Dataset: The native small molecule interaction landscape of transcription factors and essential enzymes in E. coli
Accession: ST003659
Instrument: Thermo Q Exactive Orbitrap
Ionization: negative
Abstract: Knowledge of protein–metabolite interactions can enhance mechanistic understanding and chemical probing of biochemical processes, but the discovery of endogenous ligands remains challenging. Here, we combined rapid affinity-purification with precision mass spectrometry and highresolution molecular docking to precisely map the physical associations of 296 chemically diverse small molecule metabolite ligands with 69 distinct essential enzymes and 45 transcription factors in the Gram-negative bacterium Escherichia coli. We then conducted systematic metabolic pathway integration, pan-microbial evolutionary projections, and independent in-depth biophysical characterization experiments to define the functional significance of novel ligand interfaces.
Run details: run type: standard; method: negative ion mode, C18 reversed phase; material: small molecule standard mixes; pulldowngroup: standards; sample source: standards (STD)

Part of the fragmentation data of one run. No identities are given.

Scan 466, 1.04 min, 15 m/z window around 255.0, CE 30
102.99 49
103.99 7
104.98 9
118.96 46
120.96 10
130.98 46
132.98 7
146.96 100
148.96 7
158.98 5
164.94 11
174.95 50
176.96 12
192.93 28
194.93 7
204.95 27
206.95 6
210.90 20
212.90 6
220.93 40
222.93 9
232.95 51
233.95 9
234.95 9
238.90 12
248.92 15
252.90 7
255.23 9

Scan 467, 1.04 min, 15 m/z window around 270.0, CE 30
102.99 5
104.98 6
118.96 34
130.98 12
132.98 5
145.06 5
146.96 100
158.98 4
164.94 4
174.95 57
176.96 6
192.93 14
220.93 15
222.93 3
222.96 3
234.95 6
238.96 6
246.91 4
248.92 26
266.95 5

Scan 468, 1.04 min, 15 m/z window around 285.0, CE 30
66.18 5
102.99 14
109.39 5
118.96 25
120.96 7
130.98 54
132.98 14
133.94 6
136.61 6
146.96 100
148.96 10
158.98 28
160.98 14
174.95 86
176.96 5
192.93 8
214.93 6
220.93 19
234.95 8
236.90 10
250.92 15
252.92 7
262.94 10
278.92 8
280.90 15
282.93 10
283.26 11
285.08 7

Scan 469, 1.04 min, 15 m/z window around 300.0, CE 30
74.48 5
91.76 5
118.96 19
146.96 100
174.95 73
214.93 7
220.93 5
222.93 7
250.93 13
278.92 17

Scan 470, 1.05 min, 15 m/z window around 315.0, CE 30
59.46 37
61.78 42
84.45 44
99.16 52
138.57 48
146.96 87
174.72 56
217.46 50
220.93 63
236.91 73
262.94 100
264.23 52
278.92 59
280.92 74
282.93 79
284.92 64
290.94 80
306.92 70

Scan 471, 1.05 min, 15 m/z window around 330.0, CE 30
61.49 17
61.63 18
62.96 19
78.96 32
79.09 21
98.70 23
102.99 23
119.18 18
145.01 21
146.96 32
157.22 22
185.05 26
207.17 26
211.58 30
223.60 26
251.92 35
278.92 100
280.92 32
306.92 77
308.91 31
320.93 22

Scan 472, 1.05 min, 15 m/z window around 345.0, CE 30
53.74 30
53.81 35
58.85 43
59.55 36
65.15 35
70.47 36
78.96 37
96.62 39
118.96 64
146.96 59
178.48 44
262.94 100
266.93 48
311.92 59
318.93 60
327.48 48

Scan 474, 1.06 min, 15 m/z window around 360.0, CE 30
61.13 28
68.55 27
81.77 29
91.76 63
99.61 26
107.51 35
131.41 28
146.96 60
160.57 35
174.96 43
204.95 44
206.95 44
223.50 33
232.95 29
278.92 65
306.92 100
311.12 29
320.07 29
334.91 58

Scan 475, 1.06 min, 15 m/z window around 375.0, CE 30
55.08 30
55.34 34
58.31 31
65.57 34
78.96 58
91.76 90
118.97 55
130.98 61
146.96 100
148.05 39
148.96 40
161.62 42
164.41 38
222.92 45
250.92 69
266.90 55
294.90 60

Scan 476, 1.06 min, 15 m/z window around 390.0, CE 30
80.25 34
81.77 38
99.04 35
111.70 35
146.96 100
169.24 32
174.96 80
232.95 59
300.03 39
321.11 32

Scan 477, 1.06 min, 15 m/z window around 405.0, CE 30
57.26 17
57.79 21
58.87 19
84.52 23
91.76 24
97.71 21
114.44 21
120.86 21
139.18 22
146.96 100
174.96 69
175.54 22
235.90 22
248.92 23

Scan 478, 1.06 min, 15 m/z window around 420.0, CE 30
50.20 23
50.92 26
57.45 27
68.04 26
90.44 25
107.88 28
125.73 29
144.53 27
146.96 58
174.96 100
195.94 30
322.21 34
335.09 30
390.50 41
416.84 34
